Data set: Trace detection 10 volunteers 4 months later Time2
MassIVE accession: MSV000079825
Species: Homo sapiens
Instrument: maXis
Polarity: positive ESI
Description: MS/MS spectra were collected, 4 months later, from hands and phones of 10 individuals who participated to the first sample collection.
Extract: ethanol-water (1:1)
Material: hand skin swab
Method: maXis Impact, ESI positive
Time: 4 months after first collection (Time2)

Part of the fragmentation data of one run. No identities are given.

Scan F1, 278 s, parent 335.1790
intense: m/z 333.210	335.182
moderate: m/z 81.069	96.087	111.043	111.080	161.000	190.128	194.106	197.056	207.168	211.105	253.070	279.233	281.188	293.171	306.106	314.658

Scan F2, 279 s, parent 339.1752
intense: m/z 339.179
moderate: m/z 337.105	337.199
faint: m/z 86.097	95.048	107.047	119.084	119.863	139.072	176.051	200.127	229.076	230.123	234.116	236.167	244.056	307.179	337.165

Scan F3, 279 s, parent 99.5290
intense: m/z 79.017	82.012	89.004	91.006	97.026
moderate: m/z 79.095

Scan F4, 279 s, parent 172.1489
intense: m/z 172.149
moderate: m/z 101.082	118.987	122.085	128.110	132.000	136.995	142.120	150.013	151.013	154.120	155.110	156.143	167.030	168.138
faint: m/z 131.044	149.009	155.969

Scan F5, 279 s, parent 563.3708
intense: m/z 563.376
faint: m/z 147.086	199.126	203.063	217.139	297.137	308.112	355.181	361.202	411.057	427.245	439.166	464.255	487.319	503.304	554.235	560.272	561.342

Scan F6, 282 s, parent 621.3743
intense: m/z 621.383
moderate: m/z 563.377
faint: m/z 107.049	112.012	129.067	177.106	336.211	372.205	429.230	465.182	487.296	505.328	564.371	582.819	583.328	585.633	610.331	619.398

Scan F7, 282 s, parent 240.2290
intense: m/z 240.233
moderate: m/z 82.030	95.044	161.063	163.075	164.083	165.042	165.089	169.068	182.158	194.155	198.225	207.098	208.073	211.093	211.941	217.077	223.169

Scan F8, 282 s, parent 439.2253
intense: m/z 439.232
moderate: m/z 89.060	141.085	155.110	162.065	184.076	198.113	199.109	208.154	242.116	281.107	315.141	319.281	343.165	343.317	421.194	437.252	437.299

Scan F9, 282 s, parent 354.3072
intense: m/z 206.089	249.184	282.280	305.111	316.676	320.256	352.173	354.307
moderate: m/z 123.116	137.094	182.152	201.057	249.103	260.244	272.104	292.298	298.951	316.191

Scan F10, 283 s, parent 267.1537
intense: m/z 267.156
moderate: m/z 113.097	114.096	137.137	156.078	171.059	177.087	192.058	205.035	207.101	207.144	214.029	217.100	224.127	225.894	240.236	245.088	249.146

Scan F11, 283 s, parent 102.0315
intense: m/z 79.017	88.022	97.028
moderate: m/z 91.026	100.029	102.029
faint: m/z 79.054	83.957

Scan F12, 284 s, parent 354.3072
intense: m/z 185.022	320.260	321.094	321.258	354.303
moderate: m/z 107.086	119.103	155.025	155.102	181.152	190.127	209.148	238.100	281.064	283.173	293.258	318.169	337.204

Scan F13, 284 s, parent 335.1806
intense: m/z 335.181
moderate: m/z 107.088	176.109	187.066	187.085	201.051	217.135	232.031	232.156	261.056	291.212	294.709	301.098	304.134	313.194	315.204	317.204	319.117

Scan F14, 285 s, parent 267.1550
intense: m/z 107.084	109.101	135.080	213.157	223.121	245.104	249.181	267.153
moderate: m/z 82.023	194.080	197.047	207.070	207.136	231.135	248.148	251.196	256.090	260.115

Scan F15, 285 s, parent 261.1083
intense: m/z 115.002	149.002	156.979	173.134	176.987	178.090	204.073	219.058	219.128	221.067	225.186	233.227	235.864	242.045	243.043	245.067	248.164	259.079

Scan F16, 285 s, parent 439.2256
intense: m/z 439.232
moderate: m/z 95.085	109.101	163.072	221.154	223.115	227.065	255.100	269.040	284.125	309.139	315.155	346.043	353.203	358.274	428.236	436.238	437.242

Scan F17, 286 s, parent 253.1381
intense: m/z 253.140
moderate: m/z 121.104	137.016	139.079	153.097	158.111	177.080	191.172	193.087	219.138	228.066	229.987	231.072	236.189	241.120	244.065	247.973	251.080

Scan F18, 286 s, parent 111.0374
intense: m/z 88.008	88.021	88.999	91.013	91.027	95.027	100.011	101.862	109.022
moderate: m/z 101.004	101.929

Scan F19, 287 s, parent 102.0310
intense: m/z 79.016	88.022	97.029
moderate: m/z 78.994	80.017	91.027	94.040	97.873	100.033
faint: m/z 84.082	84.962	94.094

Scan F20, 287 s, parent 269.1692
intense: m/z 223.130	224.132	240.233
moderate: m/z 151.108	153.994	155.105	183.170	185.087	199.072	204.025	210.146	211.064	229.067	240.114	242.095	248.083	249.107	260.071

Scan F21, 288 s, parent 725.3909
intense: m/z 323.267
moderate: m/z 262.214	324.270	381.227	425.117
faint: m/z 181.096	190.114	240.222	319.858	387.180	410.162	456.157	482.760	499.245	688.974	703.716	722.749	723.402

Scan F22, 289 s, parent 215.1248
intense: m/z 105.053
moderate: m/z 95.089	97.104	104.875	105.077	106.055	161.065	169.156	171.100	174.994	183.064	197.120	203.074
faint: m/z 105.870	107.010	197.159

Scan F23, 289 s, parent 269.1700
intense: m/z 123.045	185.876	192.086	196.082	199.005	209.186	211.064	221.276	223.133	229.163	233.109	240.232	241.058	249.131	250.118	254.246	257.116	257.218

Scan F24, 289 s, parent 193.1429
intense: m/z 83.070	138.124
moderate: m/z 82.065	84.085	123.101	133.965	135.119	137.128	139.036	146.086	162.062	175.152	180.013

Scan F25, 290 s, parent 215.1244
intense: m/z 105.055
moderate: m/z 106.061	107.096	169.084	180.069	181.126	184.092	193.053	193.083	193.103	195.995	197.106	197.159	199.137	215.126
faint: m/z 174.134

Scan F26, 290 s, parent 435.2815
intense: m/z 435.283
moderate: m/z 139.049	355.185	418.275	433.251
faint: m/z 95.085	121.038	169.097	191.106	217.103	267.153	273.172	348.205	369.202	402.128	417.273	419.236	433.321

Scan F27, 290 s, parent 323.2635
intense: m/z 205.124	262.212	323.263
moderate: m/z 127.038	145.104	163.059	163.153	178.122	189.084	208.838	211.145	253.073	294.128	303.208	305.158	305.260	306.189	316.142

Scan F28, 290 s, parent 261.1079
intense: m/z 143.080	150.016	154.051	155.083	158.069	161.093	165.091	181.083	199.095	203.077	211.061	219.111	228.080	232.180	243.102	243.192	248.105	253.095

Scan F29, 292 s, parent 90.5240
intense: m/z 79.016	88.022
moderate: m/z 86.022
faint: m/z 82.021

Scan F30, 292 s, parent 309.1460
intense: m/z 309.150
moderate: m/z 131.078	147.043	165.941	168.032	185.095	229.083	235.073	252.077	267.095	298.135
faint: m/z 115.030	133.065	137.057	153.049	175.152	186.098	222.076

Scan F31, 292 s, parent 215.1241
intense: m/z 95.085	105.055
moderate: m/z 110.974	123.065	141.081	144.996	151.939	157.082	157.998	167.089	168.050	172.962	179.098	185.098	193.119	194.100	197.124	204.096

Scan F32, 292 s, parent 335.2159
intense: m/z 335.217
moderate: m/z 85.097	137.130	141.128	151.086	151.111	206.964	209.045	222.128	230.123	254.243	279.233	291.126	294.104	296.091	317.141	317.204	333.207

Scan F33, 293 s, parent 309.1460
intense: m/z 133.064	137.060	142.075	144.058	145.062	161.059	163.076	198.110	230.089	235.071	236.088	245.139	249.096	267.095	281.151	287.082	293.177	307.188

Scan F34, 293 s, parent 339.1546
intense: m/z 99.046	109.097	111.125	119.084	123.087	165.089	207.107	220.055	233.118	245.154	291.204	292.128	301.136	306.165	318.681	337.103	337.197	337.234

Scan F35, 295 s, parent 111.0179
intense: m/z 87.993	88.006	88.025	91.022	100.013	101.012
moderate: m/z 92.862	92.922	97.008	99.969	108.881

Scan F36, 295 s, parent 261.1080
intense: m/z 261.108
moderate: m/z 95.085	186.071	201.096	203.136	207.116	208.079	216.143	219.114	219.851	231.119	246.071	251.142	255.231
faint: m/z 175.086

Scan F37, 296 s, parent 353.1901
intense: m/z 353.192
moderate: m/z 107.088	157.094	165.053	167.128	198.062	209.111	254.274	266.854	280.267	293.126	297.153	316.096	333.218	335.215	337.234	351.215	351.268

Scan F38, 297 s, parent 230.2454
intense: m/z 230.247
moderate: m/z 85.101	157.099	159.046	176.982	193.150	200.023	208.085	209.065	217.089
faint: m/z 95.133	97.993	113.055	175.112	176.143	182.960	196.129	198.085

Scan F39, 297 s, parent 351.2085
intense: m/z 257.104	293.088	349.184	349.237
moderate: m/z 85.031	141.088	155.023	165.063	165.127	167.087	189.086	233.152	248.108	265.137	292.186	317.204	317.251	319.196

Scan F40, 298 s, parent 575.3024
intense: m/z 171.108	227.127	415.233	557.294
moderate: m/z 190.124	193.092	245.139	251.082	265.123	363.218	376.230	383.212	385.228	387.202	388.198	539.284	558.300	573.330

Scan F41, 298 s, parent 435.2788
intense: m/z 139.048	433.253	435.272
moderate: m/z 95.091	122.102	162.065	200.234	201.116	213.081	239.134	261.185	320.713	348.205	365.126	385.173	403.104	417.258	433.217

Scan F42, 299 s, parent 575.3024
intense: m/z 125.096	143.066	191.106	227.140	229.127	243.173	289.173	328.220	361.102	369.191	387.203	415.226	468.192	520.654	539.291	539.338	540.287	572.778

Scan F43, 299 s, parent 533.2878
intense: m/z 102.055	104.108	215.105	279.162	295.184	307.193	311.214	316.064	332.151	381.098	422.801	451.129	452.076	475.333	528.321	530.808	531.294	531.339

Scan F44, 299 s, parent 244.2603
intense: m/z 244.263
moderate: m/z 203.143	227.197
faint: m/z 76.037	83.046	86.010	97.098	105.067	123.114	152.113	153.160	190.089	193.100	197.162	204.102	211.073	216.105	223.091

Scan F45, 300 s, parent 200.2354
intense: m/z 200.236
moderate: m/z 99.052	170.084	181.126
faint: m/z 84.958	112.992	125.096	137.963	138.978	139.988	141.876	158.973	160.987	184.011

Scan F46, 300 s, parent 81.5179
intense: m/z 79.016
faint: m/z 79.152

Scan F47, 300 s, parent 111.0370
intense: m/z 79.017	88.024	97.028	100.014	102.033	111.039
moderate: m/z 88.004	89.961	90.061	102.009	102.960	103.067	109.010
faint: m/z 90.935

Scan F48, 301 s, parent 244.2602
intense: m/z 244.264
moderate: m/z 202.117	222.977
faint: m/z 98.095	107.086	109.103	128.115	162.998	178.960	189.116	198.144	203.139	209.154	215.000	225.939	226.248	227.054	232.111

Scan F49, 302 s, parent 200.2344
intense: m/z 200.238
moderate: m/z 101.947	142.916	153.133	158.061	158.961	165.160	166.013	176.009	177.000	177.963
faint: m/z 153.092	167.089

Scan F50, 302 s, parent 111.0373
intense: m/z 79.019	88.023	91.025	96.007	97.025	97.031	98.003	100.015	100.029	109.018
moderate: m/z 89.002	90.008	91.002	91.917

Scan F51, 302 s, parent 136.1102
intense: m/z 136.112
moderate: m/z 121.089

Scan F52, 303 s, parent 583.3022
intense: m/z 581.326	583.311
moderate: m/z 131.092	219.099	223.091	268.156	293.249	294.132	324.172	340.138	371.224	393.214	395.265	439.199	442.718	453.177	511.215	555.275

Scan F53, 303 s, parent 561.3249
intense: m/z 84.052	109.097	171.103	231.130	245.144	355.222	385.220	387.236	395.109	401.220	526.326	559.320	559.366	561.332
moderate: m/z 334.101	391.172	441.191	525.306

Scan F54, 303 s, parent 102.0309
intense: m/z 79.014	88.022	97.026
moderate: m/z 91.028

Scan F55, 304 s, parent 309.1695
intense: m/z 183.173
moderate: m/z 81.071	83.083	85.098	93.070	95.084	109.100	184.181
faint: m/z 85.062	104.074	123.081	153.096	165.091	165.162	275.196	293.212	307.179	307.192

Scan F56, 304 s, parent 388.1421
intense: m/z 239.132	257.143	347.116	365.130	366.135	383.142
moderate: m/z 97.102	240.133	258.137	275.151	276.153	290.159	293.165	331.146	348.122	356.123	367.155	384.138

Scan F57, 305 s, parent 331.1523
intense: m/z 148.988
moderate: m/z 166.996	331.155
faint: m/z 87.042	98.982	109.101	129.052	132.090	146.099	148.071	149.055	149.990	150.987	151.099	189.116	267.248	294.279	301.088

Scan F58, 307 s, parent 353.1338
intense: m/z 353.139
moderate: m/z 184.174
faint: m/z 99.040	109.099	110.114	117.090	126.098	151.111	152.957	155.105	183.177	195.108	213.108	235.034	305.174	315.138	328.231	337.289

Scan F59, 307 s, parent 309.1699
intense: m/z 183.175	184.179
moderate: m/z 81.074	83.086	93.064	95.086	97.104	99.116	109.096	145.104	183.148	198.088	211.878	230.247	231.246	269.178	291.187	307.184

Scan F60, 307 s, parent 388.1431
intense: m/z 239.132	257.142	275.151	347.120	365.132
moderate: m/z 160.096	240.133	245.198	258.146	268.266	269.267	276.158	366.136	367.127	367.165	383.140
faint: m/z 349.129	374.133
